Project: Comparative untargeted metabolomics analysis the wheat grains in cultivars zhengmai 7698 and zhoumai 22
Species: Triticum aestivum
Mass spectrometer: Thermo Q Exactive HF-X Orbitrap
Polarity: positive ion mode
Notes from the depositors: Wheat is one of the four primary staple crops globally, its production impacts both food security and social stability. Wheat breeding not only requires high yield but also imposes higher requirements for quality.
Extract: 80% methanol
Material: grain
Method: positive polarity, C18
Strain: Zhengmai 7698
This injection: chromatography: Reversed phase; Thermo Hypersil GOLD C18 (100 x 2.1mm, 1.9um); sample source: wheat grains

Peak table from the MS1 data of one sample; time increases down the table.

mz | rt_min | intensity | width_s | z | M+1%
367.2818 | 6.42 | 1.9e7 | 5 | 1 | 22
311.2192 | 6.42 | 1.7e7 | 6 | 1 | 21
432.2379 | 6.42 | 9.0e6 | 9 | 1 | 29
291.2681 | 6.42 | 5.3e6 | 5 | - | -
365.2664 | 6.44 | 1.6e7 | 6 | 1 | 21
613.3191 | 6.45 | 1.6e7 | 6 | 1 | 38
511.3239 | 6.45 | 4.6e6 | 12 | 1 | 34
361.2348 | 6.46 | 2.3e7 | 5 | 1 | 24
180.1360 | 6.46 | 1.9e7 | 4 | 1 | 11
263.1255 | 6.46 | 1.9e7 | 5 | 1 | 16
509.3084 | 6.46 | 1.3e7 | 10 | 1 | 33
321.2425 | 6.46 | 1.2e7 | 9 | 1 | 26
253.1411 | 6.46 | 3.6e6 | 5 | - | -
232.1309 | 6.47 | 1.2e7 | 4 | 1 | 14
398.2577 | 6.47 | 8.3e6 | 6 | - | -
210.1490 | 6.47 | 4.7e6 | 4 | - | -
458.3629 | 6.48 | 1.3e7 | 8 | 1 | 33
242.2115 | 6.48 | 1.1e7 | 4 | 1 | 14
531.2578 | 6.49 | 1.0e7 | 4 | 1 | 30
409.1874 | 6.49 | 5.9e6 | 4 | - | -
615.3345 | 6.49 | 5.7e6 | 7 | 1 | 32
263.0562 | 6.50 | 2.6e7 | 13 | - | -
395.2904 | 6.50 | 9.3e6 | 4 | 1 | 26
223.0638 | 6.50 | 6.4e6 | 15 | - | -
446.3628 | 6.50 | 4.4e6 | 4 | - | -
179.1068 | 6.51 | 1.9e7 | 4 | 1 | 14
348.9900 | 6.51 | 7.5e6 | 4 | - | -
213.1462 | 6.51 | 7.4e6 | 4 | - | -
350.9870 | 6.51 | 6.9e6 | 5 | - | -
417.2736 | 6.51 | 4.5e6 | 5 | 1 | 28
221.1513 | 6.52 | 1.8e7 | 4 | 1 | 14
269.0785 | 6.52 | 1.5e7 | 4 | 1 | 15
407.2404 | 6.53 | 1.1e7 | 12 | 1 | 21
361.2848 | 6.54 | 1.6e7 | 4 | 1 | 22
335.1828 | 6.54 | 1.4e7 | 4 | 1 | 21
247.1306 | 6.54 | 1.1e7 | 9 | 1 | 16
225.1487 | 6.54 | 4.3e6 | 5 | - | -
412.3572 | 6.54 | 4.0e6 | 5 | 1 | 40
424.3572 | 6.55 | 4.4e6 | 4 | 1 | 33
505.3343 | 6.55 | 3.5e6 | 7 | - | -
205.1200 | 6.56 | 1.1e7 | 4 | 1 | 12
261.1463 | 6.56 | 8.4e6 | 6 | 1 | 18
183.1381 | 6.56 | 6.3e6 | 4 | - | -
223.1669 | 6.56 | 3.4e6 | 7 | - | -
437.1934 | 6.56 | 2.2e7 | 4 | 1 | 28
440.3522 | 6.56 | 9.7e6 | 6 | 1 | 34
239.1254 | 6.56 | 3.7e6 | 4 | - | -
415.2111 | 6.56 | 3.4e6 | 4 | - | -
529.3341 | 6.57 | 5.0e6 | 5 | 1 | 27
334.2351 | 6.58 | 2.0e7 | 12 | 1 | 21
403.2933 | 6.58 | 1.4e7 | 4 | 1 | 26
381.3109 | 6.58 | 1.1e7 | 4 | 1 | 23
277.0719 | 6.58 | 9.4e6 | 24 | - | -
309.2045 | 6.58 | 8.6e6 | 11 | 1 | 17
363.3009 | 6.58 | 4.3e6 | 4 | - | -
257.1148 | 6.59 | 1.7e7 | 4 | 1 | 13
311.1853 | 6.59 | 1.1e7 | 4 | 1 | 19
355.1498 | 6.59 | 6.9e6 | 5 | 1 | 23
235.1321 | 6.59 | 4.7e6 | 6 | - | -
209.1176 | 6.59 | 3.9e6 | 4 | - | -
163.0389 | 6.60 | 2.7e7 | 2 | 1 | 17
337.2349 | 6.60 | 2.3e7 | 5 | 1 | 20
158.1540 | 6.60 | 1.9e7 | 4 | 1 | 9
279.2320 | 6.60 | 4.2e6 | 5 | - | -
384.3082 | 6.61 | 1.5e7 | 4 | 1 | 22
406.3526 | 6.61 | 1.4e7 | 5 | 1 | 20
359.2180 | 6.61 | 3.6e6 | 7 | - | -
256.2634 | 6.62 | 2.2e7 | 5 | 1 | 18
249.1098 | 6.62 | 1.6e7 | 5 | 1 | 14
133.0347 | 6.62 | 1.5e7 | 111 | - | -
275.2006 | 6.62 | 9.8e6 | 6 | 1 | 17
355.1855 | 6.62 | 9.6e6 | 5 | 1 | 20
149.0232 | 6.62 | 7.8e6 | 4 | - | -
237.1123 | 6.62 | 7.0e6 | 5 | - | -
228.2687 | 6.62 | 5.7e6 | 4 | - | -
423.1778 | 6.62 | 4.8e6 | 8 | - | -
181.0497 | 6.62 | 4.3e6 | 6 | - | -
293.2109 | 6.63 | 1.5e7 | 6 | 1 | 23
277.1792 | 6.63 | 7.5e6 | 6 | 1 | 16
339.1545 | 6.63 | 3.9e6 | 5 | - | -
317.1723 | 6.64 | 1.5e7 | 5 | 1 | 19
263.1255 | 6.64 | 8.4e6 | 4 | 1 | 16
299.1617 | 6.64 | 6.4e6 | 5 | - | -
334.2951 | 6.64 | 5.1e6 | 5 | - | -
233.1513 | 6.65 | 4.9e6 | 5 | - | -
272.2585 | 6.65 | 4.9e6 | 4 | - | -
308.2196 | 6.65 | 4.0e6 | 4 | - | -
174.1278 | 6.65 | 3.5e6 | 5 | - | -
350.2299 | 6.66 | 1.4e7 | 5 | 1 | 20
277.2161 | 6.66 | 9.6e6 | 5 | 1 | 19
332.2196 | 6.66 | 8.5e6 | 14 | 1 | 25
249.1826 | 6.66 | 7.2e6 | 4 | 1 | 17
357.2014 | 6.66 | 6.1e6 | 5 | 1 | 22
278.2092 | 6.66 | 4.9e6 | 4 | - | -
295.2267 | 6.66 | 4.6e6 | 6 | - | -
290.2689 | 6.67 | 2.4e7 | 4 | 1 | 17
237.1462 | 6.67 | 9.5e6 | 4 | 1 | 11
460.3783 | 6.67 | 8.4e6 | 4 | 1 | 29
442.3676 | 6.67 | 4.6e6 | 5 | 1 | 32
393.2245 | 6.68 | 1.3e7 | 5 | 1 | 25
291.1953 | 6.68 | 1.3e7 | 5 | 1 | 19
353.1698 | 6.68 | 7.2e6 | 4 | 1 | 21
710.4605 | 6.68 | 4.0e6 | 4 | 1 | 45
135.0804 | 6.69 | 2.0e7 | 2 | - | -
644.4515 | 6.70 | 1.3e7 | 4 | 1 | 42
261.1599 | 6.70 | 4.0e6 | 433 | - | -
243.0960 | 6.71 | 2.0e7 | 5 | 2 | 33
227.0830 | 6.71 | 9.4e6 | 5 | - | -
252.1013 | 6.71 | 8.4e6 | 5 | 2 | 30
483.1858 | 6.71 | 8.0e6 | 5 | 1 | 38
236.0882 | 6.71 | 5.0e6 | 5 | 2 | 26
107.0858 | 6.71 | 4.8e6 | 5 | - | -
115.0545 | 6.71 | 4.6e6 | 6 | - | -
456.1683 | 6.71 | 4.3e6 | 8 | - | -
267.1570 | 6.71 | 3.9e6 | 5 | - | -
422.1685 | 6.71 | 3.6e6 | 5 | - | -
281.1384 | 6.72 | 2.0e7 | 5 | 1 | 17
505.1809 | 6.72 | 1.9e7 | 5 | 1 | 27
434.1849 | 6.72 | 1.4e7 | 3 | 2 | 58
460.2689 | 6.72 | 1.4e7 | 6 | 1 | 24
521.1462 | 6.72 | 9.9e6 | 5 | 1 | 26
846.4418 | 6.72 | 8.6e6 | 4 | 1 | 56
397.2002 | 6.72 | 4.9e6 | 5 | 1 | 42
515.1367 | 6.72 | 4.7e6 | 5 | 1 | 40
133.0648 | 6.72 | 4.4e6 | 5 | - | -
221.5970 | 6.72 | 3.8e6 | 6 | - | -
867.3712 | 6.73 | 1.3e7 | 5 | 1 | 63
355.2455 | 6.73 | 6.4e6 | 5 | - | -
259.1092 | 6.73 | 4.8e6 | 5 | - | -
446.2547 | 6.73 | 3.5e6 | 8 | - | -
249.1098 | 6.74 | 1.3e7 | 5 | 1 | 14
117.0701 | 6.74 | 4.0e6 | 5 | - | -
514.3160 | 6.74 | 3.9e6 | 9 | - | -
476.2637 | 6.74 | 3.8e6 | 6 | - | -
310.2715 | 6.74 | 3.7e6 | 5 | - | -
255.1567 | 6.74 | 3.6e6 | 5 | - | -
426.3727 | 6.75 | 2.3e7 | 4 | 1 | 31
246.1465 | 6.75 | 3.5e6 | 4 | - | -
265.1783 | 6.76 | 1.4e7 | 15 | 1 | 20
409.2563 | 6.76 | 1.3e7 | 12 | 1 | 26
240.2323 | 6.76 | 7.1e6 | 5 | 1 | 16
253.1410 | 6.76 | 6.2e6 | 5 | - | -
301.2849 | 6.77 | 8.8e6 | 4 | 1 | 22
170.0965 | 6.77 | 7.5e6 | 4 | - | -
259.1306 | 6.77 | 6.3e6 | 5 | 1 | 22
285.1437 | 6.77 | 6.0e6 | 6 | - | -
428.3532 | 6.77 | 3.6e6 | 5 | 1 | 41
414.2363 | 6.78 | 1.8e7 | 5 | 1 | 23
442.3678 | 6.78 | 7.0e6 | 5 | 1 | 33
414.3732 | 6.78 | 6.4e6 | 5 | 1 | 26
392.2544 | 6.78 | 4.2e6 | 4 | 1 | 32
319.1879 | 6.80 | 8.7e6 | 4 | 1 | 17
221.1512 | 6.80 | 5.9e6 | 6 | - | -
523.2875 | 6.80 | 3.8e6 | 5 | 1 | 32
381.3109 | 6.81 | 1.4e7 | 4 | 1 | 23
424.3572 | 6.81 | 6.8e6 | 5 | 1 | 31
289.1409 | 6.81 | 5.7e6 | 4 | - | -
363.3003 | 6.81 | 4.2e6 | 4 | - | -
273.1461 | 6.81 | 3.9e6 | 5 | - | -
403.2932 | 6.82 | 1.1e7 | 4 | 1 | 22
315.1566 | 6.82 | 1.1e7 | 4 | 1 | 21
293.1742 | 6.82 | 3.7e6 | 5 | - | -
304.2846 | 6.83 | 1.3e7 | 4 | - | -
275.1618 | 6.83 | 4.1e6 | 5 | - | -
273.1098 | 6.84 | 1.9e7 | 4 | 1 | 16
149.0598 | 6.84 | 8.9e6 | 4 | - | -
309.1226 | 6.84 | 7.6e6 | 5 | 1 | 16
121.0286 | 6.85 | 6.1e6 | 4 | - | -
304.2998 | 6.85 | 5.7e6 | 4 | 1 | 19
217.0837 | 6.85 | 5.4e6 | 4 | - | -
311.0803 | 6.85 | 4.6e6 | 4 | - | -
331.1049 | 6.85 | 3.7e6 | 5 | - | -
373.2117 | 6.85 | 3.4e6 | 5 | - | -
310.2354 | 6.87 | 5.5e6 | 5 | 1 | 18
336.2509 | 6.89 | 2.2e7 | 17 | 1 | 23
251.1618 | 6.89 | 5.8e6 | 12 | - | -
332.3160 | 6.89 | 5.3e6 | 4 | 1 | 24
279.2319 | 6.90 | 2.2e7 | 5 | 1 | 20
347.1829 | 6.90 | 5.4e6 | 5 | 1 | 21
347.1254 | 6.90 | 4.9e6 | 6 | - | -
242.1517 | 6.90 | 3.5e6 | 4 | - | -
359.2169 | 6.91 | 2.6e7 | 5 | 1 | 20
411.3621 | 6.91 | 1.5e7 | 53 | - | -
353.1999 | 6.91 | 1.4e7 | 4 | 1 | 18
297.2425 | 6.91 | 1.3e7 | 5 | 1 | 19
278.2092 | 6.91 | 7.1e6 | 8 | 1 | 17
315.2531 | 6.91 | 6.8e6 | 4 | 1 | 20
261.2214 | 6.91 | 5.0e6 | 5 | - | -
206.1518 | 6.93 | 7.2e6 | 5 | - | -
479.2614 | 6.94 | 1.4e7 | 3 | 1 | 28
113.0236 | 6.94 | 7.4e6 | 4 | - | -
184.1698 | 6.94 | 6.5e6 | 5 | - | -
412.3657 | 6.94 | 4.5e6 | 44 | - | -
347.2194 | 6.94 | 3.4e6 | 21 | - | -
288.1483 | 6.95 | 6.6e6 | 4 | - | -
345.1221 | 6.95 | 6.0e6 | 4 | - | -
313.0960 | 6.95 | 5.6e6 | 4 | - | -
267.0995 | 6.95 | 3.5e6 | 4 | - | -
244.2636 | 6.98 | 2.6e7 | 4 | 1 | 17
428.3888 | 6.98 | 9.7e6 | 4 | 1 | 33
